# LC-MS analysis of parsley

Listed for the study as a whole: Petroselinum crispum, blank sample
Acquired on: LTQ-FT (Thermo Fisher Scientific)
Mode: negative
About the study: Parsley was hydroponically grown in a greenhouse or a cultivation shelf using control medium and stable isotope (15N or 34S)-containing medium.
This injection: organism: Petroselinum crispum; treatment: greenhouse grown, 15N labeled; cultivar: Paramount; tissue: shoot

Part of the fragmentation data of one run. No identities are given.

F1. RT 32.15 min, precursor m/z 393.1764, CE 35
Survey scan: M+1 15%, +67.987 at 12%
375.2658 (45) 365.0305 (5) 360.9827 (5) 349.2532 (29) 347.2509 (100) 345.1346 (13)
333.2709 (8) 315.1325 (5) 309.1918 (46) 305.2509 (7) 289.2453 (5) 271.1280 (6)
231.0954 (13) 213.0966 (5) 195.2400 (9) 179.0699 (15) 161.1160 (12) 151.1327 (4)

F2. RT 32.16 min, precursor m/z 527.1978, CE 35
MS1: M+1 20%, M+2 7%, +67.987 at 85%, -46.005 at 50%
509.3129 (7) 481.2089 (100) 409.1436 (33) 365.1445 (15) 305.0906 (4) 203.1504 (6)

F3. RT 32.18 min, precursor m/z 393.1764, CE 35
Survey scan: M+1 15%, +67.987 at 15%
375.1095 (35) 356.9402 (11) 349.1224 (8) 347.1787 (100) 333.3394 (6) 309.1471 (17)
302.9421 (4) 283.2433 (6) 260.9224 (6) 212.9800 (8) 195.1205 (4) 179.0339 (14)
173.0187 (5)

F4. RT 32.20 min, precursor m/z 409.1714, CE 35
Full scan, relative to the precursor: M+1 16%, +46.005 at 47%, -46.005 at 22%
391.2545 (36) 365.2224 (20) 363.2126 (30) 351.2361 (6) 321.0464 (5) 309.1516 (5)
293.1276 (8) 279.1058 (41) 277.1424 (100) 275.1947 (4) 261.1816 (4) 247.2637 (6)
237.1781 (14) 233.1284 (6) 191.2215 (5) 178.7878 (5) 161.0307 (15) 148.9436 (6)

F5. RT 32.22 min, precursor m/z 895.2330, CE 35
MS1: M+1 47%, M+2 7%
877.2014 (15) 873.8189 (25) 787.4575 (22) 775.5496 (27) 766.9641 (16) 758.8378 (19)
733.1469 (100) 719.1152 (12) 715.4584 (31) 705.2986 (51) 669.0615 (15) 609.1370 (12)
580.7954 (13) 541.2997 (47) 521.1899 (9) 447.1476 (72) 351.2917 (57)

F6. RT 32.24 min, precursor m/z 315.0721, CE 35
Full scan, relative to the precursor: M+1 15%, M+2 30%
152.9926 (100) 108.9545 (7)

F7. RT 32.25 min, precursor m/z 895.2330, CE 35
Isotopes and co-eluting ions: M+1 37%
877.2486 (74) 858.3120 (17) 851.2719 (26) 835.1362 (20) 809.2057 (45) 777.6706 (10)
761.1933 (18) 741.3380 (21) 727.3886 (17) 719.3745 (14) 687.2850 (20) 617.6424 (18)
600.9711 (14) 573.2327 (39) 463.0872 (13) 447.1481 (100) 440.9600 (33) 308.9220 (16)

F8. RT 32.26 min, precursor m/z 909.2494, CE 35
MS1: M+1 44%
873.5798 (33) 865.2259 (100) 864.2877 (30) 821.5834 (15) 808.4901 (24) 805.4638 (37)
803.2642 (30) 788.7778 (25) 787.0876 (11) 730.7339 (13) 677.0337 (19) 675.2507 (26)
617.1638 (15) 589.2742 (20) 530.8834 (18) 446.5464 (30)

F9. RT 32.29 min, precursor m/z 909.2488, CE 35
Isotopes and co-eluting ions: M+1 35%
891.5515 (45) 889.8477 (100) 874.8344 (40) 865.5161 (100) 860.8759 (25) 847.0078 (58)
831.1362 (25) 823.3292 (49) 715.4323 (20) 699.4565 (36) 534.1458 (54) 527.0150 (16)
443.1578 (16) 423.0971 (33)

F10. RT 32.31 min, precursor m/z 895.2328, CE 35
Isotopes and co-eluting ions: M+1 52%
834.0347 (48) 833.3787 (91) 806.3054 (49) 796.3616 (53) 774.7466 (48) 734.1089 (43)
733.4825 (36) 723.7402 (43) 716.3568 (52) 635.0030 (36) 501.3710 (47) 500.0391 (24)
481.1240 (57) 446.9413 (26) 362.2266 (24) 352.2147 (38) 336.0624 (100) 266.1807 (37)

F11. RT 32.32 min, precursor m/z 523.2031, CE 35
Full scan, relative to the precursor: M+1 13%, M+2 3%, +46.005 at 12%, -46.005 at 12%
507.3218 (22) 481.0981 (26) 479.2604 (100) 477.0612 (9) 437.3135 (3) 363.2164 (7)

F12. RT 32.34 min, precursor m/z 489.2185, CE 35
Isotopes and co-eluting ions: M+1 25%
471.1423 (13) 453.1565 (3) 443.2083 (100) 401.1916 (22)

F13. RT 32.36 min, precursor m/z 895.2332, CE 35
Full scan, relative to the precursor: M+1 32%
834.0008 (100) 734.0776 (68) 668.6296 (40) 651.8310 (70) 518.4900 (43) 501.1600 (55)
500.2325 (33) 473.2230 (21) 447.6569 (82) 410.1642 (61) 395.1902 (60)

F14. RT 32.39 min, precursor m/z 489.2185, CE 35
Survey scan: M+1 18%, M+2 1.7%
473.0768 (3) 472.2215 (16) 471.4487 (8) 446.0855 (22) 444.3823 (100) 443.7705 (34)
441.4740 (3) 438.9280 (5) 402.3438 (8) 361.1706 (5) 351.8630 (3)

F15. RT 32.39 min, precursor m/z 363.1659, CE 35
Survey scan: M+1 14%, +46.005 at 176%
345.1032 (4) 319.2224 (6) 201.1693 (100) 182.9613 (3) 165.0769 (4) 161.0036 (9)
113.0060 (5)

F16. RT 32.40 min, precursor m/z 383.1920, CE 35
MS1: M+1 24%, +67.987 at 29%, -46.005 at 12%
365.2408 (14) 353.2245 (3) 341.1980 (11) 337.2016 (100) 309.2965 (5) 295.1643 (8)
254.1195 (8) 249.1347 (3) 232.8443 (5) 220.9367 (7) 203.2169 (5)

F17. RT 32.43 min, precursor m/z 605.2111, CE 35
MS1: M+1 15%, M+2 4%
587.2819 (100) 569.3432 (42) 551.2330 (19) 507.1475 (3) 411.2348 (9) 395.2495 (4)

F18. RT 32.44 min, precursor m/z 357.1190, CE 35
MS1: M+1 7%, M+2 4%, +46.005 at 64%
312.9094 (3) 311.1219 (6) 297.2449 (3) 195.0980 (100) 179.9938 (8)

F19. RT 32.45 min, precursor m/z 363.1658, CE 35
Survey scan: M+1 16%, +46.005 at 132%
319.3807 (4) 201.1346 (100) 179.0629 (3) 160.9662 (12) 147.0641 (4) 142.9756 (4)
113.0098 (4)

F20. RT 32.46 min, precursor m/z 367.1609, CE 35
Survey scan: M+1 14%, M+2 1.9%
351.1184 (100) 349.2286 (71) 307.2343 (5) 219.1014 (10) 204.9516 (4) 203.1358 (3)
200.9833 (7) 183.0275 (23) 179.0379 (14) 173.0240 (34) 170.9444 (32) 159.0535 (3)
156.9534 (4) 155.0606 (10) 147.0446 (5) 145.0176 (12) 127.0528 (8) 124.9389 (17)

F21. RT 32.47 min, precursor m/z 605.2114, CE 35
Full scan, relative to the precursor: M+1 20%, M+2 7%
587.2370 (100) 569.1634 (41) 551.2444 (17) 411.3445 (9) 395.3375 (4)

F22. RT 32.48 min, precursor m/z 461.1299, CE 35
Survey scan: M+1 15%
443.3013 (6) 417.0816 (13) 415.3387 (3) 373.1039 (4) 355.1126 (100) 345.1539 (20)
337.1215 (71) 329.2273 (42) 299.1801 (7) 193.0375 (18) 167.1143 (6) 161.0769 (4)
136.9878 (6)

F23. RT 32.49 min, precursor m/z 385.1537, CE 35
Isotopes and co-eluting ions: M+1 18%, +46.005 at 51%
369.9369 (8) 367.2206 (100) 355.2605 (25) 341.2119 (9) 339.1565 (29) 297.0550 (5)
282.8665 (11) 253.0109 (16) 225.2044 (7) 222.8663 (22) 221.0852 (13) 159.1683 (9)

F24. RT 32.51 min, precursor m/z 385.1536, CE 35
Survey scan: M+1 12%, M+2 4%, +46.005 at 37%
367.1501 (100) 341.3567 (9) 295.3688 (10) 252.8519 (8) 249.1004 (6) 241.2120 (5)
223.1738 (11) 205.2334 (7) 172.9885 (29)

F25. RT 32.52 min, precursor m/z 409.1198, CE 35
391.2775 (44) 349.2572 (19) 309.1158 (79) 308.0574 (8) 291.1894 (9) 279.1909 (12)
277.1578 (17) 275.0827 (100) 274.1008 (16) 256.9451 (74) 213.1801 (7) 181.0082 (12)
160.9681 (3) 145.0649 (7)

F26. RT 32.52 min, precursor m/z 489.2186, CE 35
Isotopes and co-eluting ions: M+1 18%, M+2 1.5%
472.1841 (11) 471.0051 (3) 446.2060 (5) 444.2136 (100) 443.5291 (11) 402.1154 (11)
360.2425 (4)

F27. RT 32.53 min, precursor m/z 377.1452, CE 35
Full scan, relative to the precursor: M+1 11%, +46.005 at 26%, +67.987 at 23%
359.2213 (17) 347.2645 (11) 215.1453 (100) 197.0724 (7) 179.0415 (6) 171.1476 (4)
153.0013 (5) 141.1003 (33) 122.9528 (17)

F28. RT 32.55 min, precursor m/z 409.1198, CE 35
391.1517 (39) 390.2992 (7) 349.1216 (16) 309.0831 (72) 308.2497 (7) 291.0900 (9)
279.0700 (9) 277.2231 (19) 275.0428 (100) 257.1649 (64) 256.1679 (5) 213.0773 (10)
180.9758 (9) 161.0432 (4) 145.1140 (6) 129.0150 (5)

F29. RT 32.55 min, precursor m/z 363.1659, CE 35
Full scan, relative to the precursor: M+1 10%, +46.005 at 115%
347.3409 (8) 321.2199 (3) 293.1301 (5) 233.1373 (100) 203.1089 (3) 202.1547 (5)
189.1134 (8) 160.8938 (14) 113.0753 (5)

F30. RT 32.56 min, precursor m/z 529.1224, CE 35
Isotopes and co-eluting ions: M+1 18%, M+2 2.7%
511.1985 (95) 510.1348 (20) 493.2095 (23) 485.0728 (87) 483.1793 (100) 471.3281 (38)
469.0945 (20) 393.1923 (13) 367.3409 (28) 366.2828 (24) 352.3337 (22) 327.1403 (9)
284.9728 (16) 277.1434 (20) 272.7667 (12) 233.0975 (10) 212.9644 (21) 191.1213 (16)
